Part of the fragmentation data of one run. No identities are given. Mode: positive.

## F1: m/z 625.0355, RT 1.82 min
331.9580 29
393.9623 41
415.9698 36
455.9805 44
475.9906 34
477.9836 72
540.0031 124
541.0364 25
558.0334 48
559.0242 23
622.0289 999
623.0287 270

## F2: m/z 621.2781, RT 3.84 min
83.0193 64
268.1057 66
334.9513 65
393.9605 252
413.9767 350
415.9767 151
433.9829 67
455.9904 253
456.9865 70
457.9856 160
475.9909 94
477.9879 486
478.2546 65
478.9922 74
496.0102 70
496.2675 77
519.9989 73
540.0045 999
541.0222 114
558.0168 507
603.2741 71
621.2865 176

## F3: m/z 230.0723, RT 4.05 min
99.0477 45
105.0378 999
106.0415 101
149.0625 760
181.9537 75

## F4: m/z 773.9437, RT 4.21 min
126.0249 33
337.2496 27
355.2614 27
462.2638 290
463.2679 66
464.2627 22
480.2750 999
481.2772 314
482.2766 105
498.2870 208
499.2873 59
500.2824 24
516.2955 228
517.2968 59

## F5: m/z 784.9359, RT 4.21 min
126.0265 21
337.2548 27
462.2644 277
463.2692 84
480.2753 999
481.2787 295
482.2792 102
483.2847 27
498.2854 155
499.2889 61
516.2991 324
517.2994 101
518.2988 31
520.2729 25
533.3225 40
538.2798 403
539.2798 96
540.2804 45

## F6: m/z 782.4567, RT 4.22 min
462.2641 212
463.2660 86
480.2757 999
481.2795 302
482.2784 78
483.2775 24
498.2886 158
499.2903 59
500.2816 29
516.2962 397
517.3007 153
518.2978 52
520.2736 30
533.3193 33
538.2761 258
539.2797 74
540.2858 26

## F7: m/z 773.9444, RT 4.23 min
126.0256 23
337.2500 28
355.2632 28
462.2647 262
463.2671 67
464.2668 21
480.2758 999
481.2794 285
482.2780 96
483.2787 22
498.2871 170
499.2873 42
500.2902 20
516.2974 226
517.2997 46

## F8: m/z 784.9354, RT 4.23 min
462.2648 267
463.2609 65
464.2672 37
480.2762 999
481.2798 359
482.2799 111
498.2881 131
499.2902 71
500.2932 26
516.2960 408
517.3018 166
518.2938 28
520.2761 41
533.3232 44
538.2808 420
539.2816 145
540.2773 43

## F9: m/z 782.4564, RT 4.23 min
355.2632 25
462.2672 164
463.2666 47
480.2759 999
481.2788 283
482.2784 94
498.2864 177
499.2933 50
516.2953 284
517.3005 105
518.3032 24
520.2729 28
533.3303 32
538.2805 337
539.2786 93

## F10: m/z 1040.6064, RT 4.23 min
126.0242 25
462.2748 79
480.2770 999
481.2797 359
482.2814 64
483.2766 36
498.2864 142
499.2912 72
500.2979 40
512.2678 31
516.2977 692
517.2990 207
518.3100 54
533.3211 90
538.2778 234
539.2783 51
540.2728 35
1031.5906 561
1032.5919 335
1033.5953 172
1034.6011 66
1035.5735 24

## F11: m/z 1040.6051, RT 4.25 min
462.2670 46
463.2681 27
480.2773 999
481.2785 305
482.2760 136
483.2836 25
498.2893 165
499.2924 46
516.2975 526
517.3016 171
518.2980 59
519.2947 26
520.3088 21
533.3267 78
534.3271 30
538.2787 354
539.2797 67
1031.5940 491
1032.5947 236
1033.6029 135
1034.6042 66
1035.6251 22

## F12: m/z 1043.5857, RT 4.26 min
462.2686 77
463.2542 22
480.2753 999
481.2763 323
482.2800 78
483.2717 40
498.2870 246
499.2831 48
516.2971 449
517.3007 180
518.3039 46
519.2992 31
532.2971 56
533.3215 135
534.3218 42
538.2791 277
539.2830 121
540.2747 37
1031.5924 627
1032.5972 299
1033.6034 144
1034.6042 53

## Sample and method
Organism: Mus musculus
Instrument: maXis 4G
Preparation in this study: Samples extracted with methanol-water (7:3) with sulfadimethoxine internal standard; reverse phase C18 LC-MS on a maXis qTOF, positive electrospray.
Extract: methanol-water (7:3)
Treatment: taurocholic acid gavage
Material: gallbladder
Title: Bile acids gavage experiment
MassIVE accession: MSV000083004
